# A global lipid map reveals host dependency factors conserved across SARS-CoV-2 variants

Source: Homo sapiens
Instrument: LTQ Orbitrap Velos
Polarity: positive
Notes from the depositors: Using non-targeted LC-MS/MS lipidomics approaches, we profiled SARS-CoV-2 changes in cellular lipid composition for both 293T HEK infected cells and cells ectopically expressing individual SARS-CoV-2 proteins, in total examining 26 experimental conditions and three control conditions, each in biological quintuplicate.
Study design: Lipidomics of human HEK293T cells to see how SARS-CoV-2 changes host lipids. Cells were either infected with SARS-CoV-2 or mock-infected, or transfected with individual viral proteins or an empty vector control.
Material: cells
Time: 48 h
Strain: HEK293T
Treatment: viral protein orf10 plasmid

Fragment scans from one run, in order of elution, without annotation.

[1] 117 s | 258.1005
(138.882,21)|(258.097,999)

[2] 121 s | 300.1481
(84.995,51)|(88.045,81)|(144.868,151)|(169.192,110)|(240.181,40)|(258.238,83)
(269.308,152)|(273.258,116)|(283.339,999)

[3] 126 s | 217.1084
(133.094,101)|(147.177,96)|(155.089,635)|(157.128,89)|(158.052,61)|(173.155,884)
(199.147,999)|(200.034,72)

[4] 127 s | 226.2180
(122.111,256)|(142.004,64)|(146.008,87)|(150.150,900)|(152.186,127)|(155.196,23)
(166.113,661)|(180.164,277)|(185.047,113)|(193.162,155)|(194.198,154)|(208.237,999)
(209.223,740)

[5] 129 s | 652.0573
(184.067,136)|(199.082,65)|(318.930,41)|(339.369,96)|(349.192,51)|(369.065,128)
(407.819,45)|(449.010,999)|(484.895,54)|(522.070,74)|(540.064,37)|(567.031,75)
(581.091,37)|(585.419,78)|(622.240,89)|(625.779,61)|(634.570,197)|(635.428,207)

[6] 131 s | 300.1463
(110.967,72)|(113.045,75)|(198.175,79)|(218.039,88)|(218.985,34)|(240.174,33)
(240.976,359)|(243.167,218)|(265.021,30)|(281.759,262)|(283.228,999)

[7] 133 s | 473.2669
(155.096,195)|(219.194,246)|(228.161,216)|(251.139,174)|(256.295,181)|(357.157,757)
(360.341,360)|(383.383,366)|(397.396,133)|(413.279,598)|(414.811,776)|(415.428,216)
(428.457,325)|(429.214,285)|(437.009,367)|(438.436,199)|(451.319,437)|(455.345,999)

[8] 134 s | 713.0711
(230.090,364)|(457.427,611)|(465.399,337)|(510.418,786)|(555.599,316)|(560.288,390)
(581.913,450)|(593.374,336)|(596.644,245)|(614.654,522)|(625.741,439)|(634.464,608)
(635.376,263)|(654.683,488)|(666.135,434)|(694.513,999)|(695.365,870)|(703.698,600)

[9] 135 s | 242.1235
(88.125,46)|(108.915,42)|(111.119,72)|(116.130,76)|(140.098,106)|(154.992,13)
(166.076,23)|(170.199,33)|(185.139,19)|(196.118,49)|(200.063,107)|(203.973,56)
(206.161,34)|(207.250,129)|(224.132,999)|(225.242,807)

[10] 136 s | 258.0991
(104.090,999)|(213.259,34)|(226.252,29)|(240.256,165)|(241.195,166)

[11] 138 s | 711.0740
(327.391,94)|(340.063,247)|(353.351,96)|(451.839,170)|(503.173,133)|(542.212,87)
(551.307,93)|(565.771,117)|(578.179,109)|(583.022,120)|(587.485,155)|(614.281,222)
(665.723,123)|(675.587,128)|(676.507,149)|(692.909,133)|(693.512,999)|(694.406,748)

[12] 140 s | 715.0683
(171.082,55)|(200.064,107)|(297.279,79)|(309.109,187)|(328.001,239)|(354.057,109)
(523.260,190)|(584.461,126)|(591.568,371)|(628.606,97)|(634.683,656)|(644.270,309)
(655.374,364)|(680.255,159)|(681.822,39)|(693.436,579)|(696.587,152)|(697.460,999)

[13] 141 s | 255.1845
(135.125,57)|(137.158,30)|(155.168,279)|(175.173,26)|(183.145,54)|(196.918,38)
(211.195,119)|(219.202,185)|(225.218,82)|(237.163,999)

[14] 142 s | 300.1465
(109.088,12)|(136.020,39)|(155.115,59)|(165.101,13)|(198.149,182)|(199.233,57)
(214.230,16)|(225.211,40)|(226.257,14)|(253.244,11)|(256.064,22)|(264.224,12)
(268.266,26)|(281.231,34)|(283.202,999)

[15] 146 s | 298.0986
(136.090,999)|(145.091,11)|(163.172,152)|(175.050,19)|(195.208,27)|(200.213,60)
(210.235,26)|(234.134,15)|(239.260,13)|(240.193,20)|(241.205,15)|(263.156,46)
(266.309,58)|(270.284,11)|(281.172,133)

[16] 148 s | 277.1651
(109.082,35)|(120.075,89)|(123.078,98)|(124.031,167)|(127.049,28)|(157.125,125)
(163.203,73)|(181.009,81)|(193.077,27)|(194.873,74)|(199.219,72)|(203.090,339)
(209.148,155)|(219.243,161)|(235.299,181)|(249.306,65)|(259.270,999)|(260.265,95)

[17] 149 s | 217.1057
(60.058,97)|(67.083,48)|(85.002,128)|(111.123,90)|(128.116,75)|(128.980,81)
(155.123,965)|(157.096,116)|(173.139,999)|(189.160,114)

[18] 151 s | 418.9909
(90.977,59)|(104.993,882)|(112.871,14)|(167.895,15)|(172.980,165)|(186.996,999)
(254.984,58)|(262.097,14)|(269.001,77)|(291.912,15)|(323.902,16)|(323.969,15)
(407.910,20)|(410.696,14)

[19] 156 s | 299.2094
(155.027,134)|(184.174,96)|(194.186,16)|(198.117,999)|(199.115,110)|(210.157,35)
(211.177,20)|(217.018,32)|(224.895,30)|(239.056,55)|(255.163,125)|(256.228,234)
(267.242,98)|(268.276,20)|(271.270,49)|(280.336,60)|(281.325,140)|(282.226,57)

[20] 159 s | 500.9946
(90.977,18)|(104.993,370)|(172.981,142)|(186.996,999)|(187.022,11)|(254.984,189)
(269.000,364)

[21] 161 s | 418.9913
(90.977,67)|(104.993,923)|(172.981,232)|(186.971,17)|(186.996,999)|(254.984,58)
(269.000,65)

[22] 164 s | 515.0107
(104.993,342)|(186.996,999)|(187.021,16)|(269.000,510)

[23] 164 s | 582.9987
(99.999,12)|(104.993,309)|(172.981,116)|(186.996,999)|(254.984,255)|(269.000,753)
(323.945,10)|(323.983,14)

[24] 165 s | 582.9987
(254.967,17)|(269.029,45)|(417.307,10)|(418.336,25)|(419.004,435)|(431.732,40)
(432.976,412)|(498.523,12)|(499.813,81)|(500.995,999)|(513.702,26)|(515.005,521)
(515.927,13)|(547.265,10)

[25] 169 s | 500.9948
(90.971,24)|(104.993,351)|(127.926,26)|(128.954,67)|(155.965,24)|(172.981,122)
(186.996,999)|(230.830,40)|(239.293,26)|(254.984,148)|(269.000,285)|(314.814,27)
(319.063,24)|(324.155,25)|(384.148,38)|(385.425,29)|(406.157,42)|(459.470,27)

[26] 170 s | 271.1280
(137.150,318)|(153.180,326)|(157.165,428)|(158.138,270)|(165.166,253)|(171.023,819)
(187.043,431)|(189.117,952)|(197.221,299)|(201.194,702)|(202.973,243)|(208.100,243)
(213.124,334)|(229.183,188)|(235.246,280)|(239.141,372)|(253.031,999)|(254.300,344)

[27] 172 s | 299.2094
(84.958,34)|(99.122,25)|(153.080,67)|(169.110,39)|(185.048,41)|(198.162,999)
(199.111,230)|(210.064,42)|(229.204,139)|(241.178,50)|(253.263,74)|(255.268,122)
(256.285,186)|(257.291,48)|(263.181,31)|(264.255,32)|(267.196,197)|(281.285,303)

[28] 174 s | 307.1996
(121.026,58)|(128.973,182)|(148.969,187)|(154.920,27)|(178.931,73)|(180.125,39)
(195.112,46)|(215.129,110)|(219.111,157)|(220.152,139)|(234.219,99)|(235.124,192)
(247.234,33)|(251.108,41)|(271.201,296)|(289.185,999)|(290.304,253)

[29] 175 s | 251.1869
(99.972,43)|(101.129,148)|(117.137,699)|(128.939,396)|(132.091,57)|(135.076,54)
(163.166,140)|(169.118,55)|(175.156,336)|(178.095,158)|(187.106,37)|(191.143,44)
(193.147,153)|(195.171,58)|(208.965,130)|(215.007,33)|(223.089,107)|(233.203,999)

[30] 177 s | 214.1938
(89.100,999)|(115.079,696)|(137.078,17)|(142.182,12)|(196.225,21)|(197.195,644)

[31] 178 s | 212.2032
(110.990,8)|(114.054,8)|(136.113,30)|(139.891,9)|(140.144,16)|(142.098,19)
(153.139,18)|(180.139,10)|(212.202,999)

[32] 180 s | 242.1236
(69.101,64)|(135.997,25)|(142.126,280)|(148.070,17)|(152.111,39)|(153.144,215)
(178.005,43)|(179.124,46)|(181.964,268)|(198.244,22)|(206.200,147)|(224.204,999)
(225.146,469)

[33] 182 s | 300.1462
(102.094,118)|(109.118,99)|(142.112,101)|(181.176,161)|(199.191,341)|(203.208,198)
(228.239,104)|(237.270,120)|(238.243,141)|(243.224,111)|(253.222,182)|(255.259,383)
(268.322,534)|(279.909,84)|(281.206,701)|(282.215,562)|(283.201,999)|(283.955,115)

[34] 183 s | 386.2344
(175.095,48)|(217.965,65)|(245.139,101)|(252.177,44)|(253.204,16)|(261.296,36)
(283.089,37)|(293.263,67)|(294.268,48)|(303.921,37)|(315.011,21)|(318.203,167)
(328.256,55)|(347.968,80)|(351.279,61)|(354.189,64)|(368.191,999)|(369.333,294)

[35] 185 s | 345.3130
(100.926,12)|(101.088,11)|(104.993,139)|(128.955,20)|(135.082,26)|(145.882,11)
(173.148,11)|(187.062,12)|(218.228,11)|(220.124,12)|(262.982,47)|(284.219,23)
(284.229,26)|(284.260,999)|(327.785,11)|(336.119,12)|(345.314,210)

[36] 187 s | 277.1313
(124.980,31)|(139.160,17)|(157.155,54)|(165.122,13)|(181.182,45)|(193.207,30)
(194.988,14)|(203.087,999)|(204.218,29)|(205.042,34)|(206.191,30)|(221.126,40)
(231.281,140)|(233.146,12)

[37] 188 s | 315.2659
(111.098,10)|(174.886,11)|(209.829,10)|(254.213,999)|(315.265,400)

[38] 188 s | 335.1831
(136.173,167)|(147.185,277)|(149.089,131)|(151.107,457)|(155.178,999)|(193.120,120)
(221.103,304)|(223.215,856)|(234.184,553)|(236.181,228)|(239.301,472)|(243.237,648)
(273.968,321)|(277.193,405)|(284.872,259)|(293.352,201)|(317.208,862)|(318.029,176)

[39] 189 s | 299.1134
(91.087,45)|(117.957,51)|(168.930,59)|(181.982,49)|(199.199,49)|(299.112,999)

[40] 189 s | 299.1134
(88.078,134)|(125.063,148)|(133.096,170)|(139.176,68)|(157.193,123)|(173.099,67)
(198.197,239)|(199.156,322)|(207.262,81)|(211.179,210)|(212.266,157)|(225.199,111)
(243.183,271)|(257.130,76)|(280.271,124)|(281.316,999)|(282.286,429)|(290.845,174)

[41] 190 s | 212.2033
(125.163,42)|(130.095,417)|(131.132,114)|(136.137,392)|(141.103,116)|(152.070,95)
(153.197,470)|(155.157,92)|(168.031,432)|(184.180,107)|(194.102,547)|(195.187,999)

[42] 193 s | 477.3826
(102.042,999)|(128.945,21)|(295.094,20)|(313.192,44)|(343.192,29)|(360.987,31)
(392.937,106)|(395.145,68)|(403.160,69)|(405.343,28)|(408.808,103)|(414.254,31)
(417.113,51)|(419.378,97)|(424.416,38)|(442.188,47)|(459.209,82)|(460.294,300)

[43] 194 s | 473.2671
(137.054,40)|(273.182,60)|(331.270,42)|(340.391,89)|(343.258,163)|(367.679,69)
(375.393,151)|(387.913,175)|(390.940,276)|(396.219,56)|(397.473,49)|(415.380,440)
(417.425,106)|(430.420,41)|(455.552,144)|(456.410,999)|(457.014,80)|(464.326,63)

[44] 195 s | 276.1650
(173.173,77)|(174.206,96)|(197.062,28)|(201.163,96)|(218.147,999)|(230.150,138)
(234.254,184)|(258.262,346)|(259.151,236)

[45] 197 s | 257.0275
(142.160,37)|(169.131,18)|(172.956,999)|(230.015,738)

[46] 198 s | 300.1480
(125.087,123)|(159.203,55)|(170.115,105)|(187.848,22)|(199.252,84)|(200.235,272)
(212.261,241)|(219.123,137)|(229.143,87)|(237.291,129)|(242.225,195)|(264.192,413)
(268.223,204)|(283.348,999)

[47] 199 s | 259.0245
(119.834,37)|(164.793,37)|(174.953,596)|(225.147,39)|(230.981,44)|(232.012,999)
(237.959,37)|(259.025,111)

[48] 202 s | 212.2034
(126.168,545)|(136.056,999)|(153.184,182)|(154.173,88)|(155.033,38)|(170.213,70)
(178.162,194)|(180.149,169)|(195.210,796)

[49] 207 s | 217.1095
(84.106,36)|(128.924,91)|(147.098,20)|(155.079,317)|(157.072,115)|(157.998,267)
(159.140,167)|(171.032,154)|(173.062,949)|(189.189,39)|(199.135,999)

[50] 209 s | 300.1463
(116.902,38)|(119.054,84)|(122.153,71)|(167.201,24)|(198.161,89)|(199.158,180)
(238.207,142)|(239.263,142)|(240.235,75)|(241.190,56)|(242.151,150)|(254.247,874)
(259.005,127)|(266.205,92)|(283.258,999)

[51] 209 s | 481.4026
(179.113,60)|(235.106,66)|(243.188,69)|(261.274,63)|(342.357,999)|(373.332,71)
(374.271,69)|(395.407,65)|(396.867,129)|(399.018,74)|(421.266,213)|(423.250,138)
(424.369,73)|(437.246,58)|(463.531,254)|(464.317,123)|(466.201,133)|(473.301,85)

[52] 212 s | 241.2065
(109.103,17)|(123.117,231)|(124.121,22)|(126.871,18)|(140.145,58)|(191.058,16)
(197.871,20)|(225.823,20)|(238.760,16)|(241.205,999)

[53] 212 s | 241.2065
(57.005,79)|(83.025,47)|(106.065,208)|(123.140,999)|(134.094,43)|(139.074,126)
(155.012,58)|(167.088,70)|(195.236,116)|(205.245,192)|(208.104,41)

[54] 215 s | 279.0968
(105.126,45)|(107.129,86)|(119.060,56)|(123.110,55)|(129.054,102)|(133.142,197)
(137.110,63)|(146.066,38)|(149.111,294)|(163.187,30)|(177.140,266)|(195.206,999)
(205.134,660)|(217.275,74)|(221.229,165)|(230.224,15)|(233.251,24)|(261.282,870)

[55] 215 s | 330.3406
(104.993,17)|(112.881,10)|(166.217,10)|(201.762,15)|(274.756,10)|(330.338,999)

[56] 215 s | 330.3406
(119.105,99)|(123.994,181)|(175.123,80)|(189.121,70)|(232.208,273)|(240.236,165)
(244.119,100)|(249.301,97)|(253.095,67)|(254.056,560)|(269.236,419)|(272.333,124)
(284.211,289)|(284.821,180)|(286.184,194)|(295.190,457)|(312.287,424)|(313.257,999)

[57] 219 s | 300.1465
(96.093,178)|(109.060,221)|(139.011,101)|(198.003,225)|(207.263,156)|(223.285,116)
(225.083,121)|(237.249,116)|(238.280,344)|(239.190,66)|(240.827,187)|(244.132,221)
(265.182,231)|(267.282,131)|(273.323,56)|(281.222,493)|(283.245,999)|(285.154,286)

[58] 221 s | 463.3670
(259.073,74)|(265.294,66)|(295.059,86)|(331.257,102)|(345.070,104)|(369.198,151)
(370.718,148)|(376.303,999)|(377.144,88)|(378.922,141)|(381.159,136)|(384.269,102)
(396.041,128)|(405.194,228)|(432.843,80)|(437.035,180)|(445.238,183)|(446.272,932)

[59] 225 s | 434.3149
(164.175,148)|(164.874,42)|(255.182,114)|(263.310,178)|(270.102,157)|(322.278,151)
(329.374,48)|(349.183,567)|(351.213,142)|(353.073,350)|(366.344,119)|(374.420,185)
(375.837,533)|(398.416,34)|(402.681,309)|(416.468,330)|(417.362,999)|(425.851,139)

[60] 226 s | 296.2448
(129.026,58)|(137.161,21)|(139.182,30)|(150.935,86)|(154.157,46)|(169.081,44)
(177.084,17)|(196.104,53)|(198.098,81)|(209.144,17)|(218.219,127)|(222.181,49)
(223.208,40)|(236.152,168)|(239.228,102)|(277.188,41)|(278.260,426)|(279.308,999)

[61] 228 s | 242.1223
(111.120,33)|(142.161,38)|(143.122,273)|(157.161,298)|(164.089,22)|(182.218,85)
(210.192,357)|(224.222,836)|(225.241,999)|(226.169,288)

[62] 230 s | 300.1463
(95.085,77)|(130.062,58)|(170.206,47)|(175.111,54)|(182.978,198)|(184.149,282)
(197.182,189)|(199.016,202)|(215.108,185)|(223.048,64)|(238.242,53)|(242.031,379)
(254.317,125)|(255.305,167)|(273.298,261)|(281.327,999)|(282.305,949)|(290.772,428)

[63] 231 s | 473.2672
(139.010,240)|(142.934,271)|(325.260,177)|(329.053,215)|(338.308,979)|(344.963,456)
(354.862,224)|(357.210,352)|(385.324,159)|(388.804,346)|(390.911,881)|(399.163,231)
(412.947,295)|(415.326,999)|(429.206,173)|(437.298,356)|(443.313,190)|(456.381,507)

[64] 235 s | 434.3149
(94.930,59)|(123.165,385)|(128.965,101)|(162.079,60)|(216.814,168)|(265.083,227)
(304.337,235)|(322.869,125)|(324.915,173)|(333.980,540)|(352.197,171)|(352.995,55)
(376.257,972)|(377.141,221)|(392.372,229)|(393.031,248)|(415.329,183)|(417.275,999)

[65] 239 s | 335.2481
(112.129,11)|(128.954,17)|(212.187,14)|(213.115,13)|(222.222,13)|(223.187,13)
(238.218,892)|(274.195,999)|(282.993,12)|(286.921,12)|(299.272,39)|(300.334,12)
(323.974,11)|(335.248,215)

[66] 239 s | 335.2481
(238.222,106)|(274.177,999)|(274.951,13)|(299.277,162)

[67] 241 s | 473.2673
(209.121,138)|(211.164,172)|(240.925,287)|(310.316,322)|(312.238,97)|(333.021,214)
(354.728,220)|(367.179,220)|(371.351,136)|(374.659,272)|(375.345,84)|(391.186,214)
(413.106,209)|(415.257,999)|(417.360,361)|(428.506,90)|(455.486,462)|(464.384,360)

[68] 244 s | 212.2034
(71.080,202)|(122.124,228)|(136.174,874)|(149.060,480)|(170.169,999)|(178.867,308)
(180.179,808)|(184.213,119)|(194.249,938)

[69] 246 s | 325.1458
(99.881,37)|(99.888,35)|(142.939,999)|(193.188,37)|(199.788,39)|(263.889,37)
(283.274,40)|(284.709,39)|(310.775,43)|(319.360,38)|(325.143,908)

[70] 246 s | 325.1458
(81.056,101)|(92.892,58)|(142.989,729)|(171.110,38)|(185.224,59)|(187.220,332)
(216.196,35)|(236.099,72)|(238.177,66)|(238.991,40)|(247.287,113)|(265.272,107)
(266.280,35)|(267.202,236)|(279.278,129)|(289.175,78)|(307.229,999)|(308.716,58)

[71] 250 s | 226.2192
(67.090,218)|(136.067,102)|(138.157,329)|(148.179,99)|(181.207,40)|(193.992,540)
(196.847,999)|(198.214,352)

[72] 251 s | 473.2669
(240.933,199)|(243.164,190)|(272.952,91)|(277.221,113)|(316.745,95)|(328.262,157)
(332.272,111)|(340.091,93)|(357.384,256)|(371.440,102)|(385.432,113)|(410.029,227)
(413.135,193)|(413.776,288)|(415.233,999)|(429.200,119)|(438.339,312)|(456.482,425)

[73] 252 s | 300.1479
(110.072,9)|(153.065,10)|(239.224,12)|(262.122,10)|(300.146,999)

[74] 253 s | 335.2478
(111.846,24)|(149.942,27)|(208.049,25)|(208.073,27)|(238.218,957)|(274.195,999)
(281.706,24)|(299.273,109)|(328.925,27)|(335.249,266)
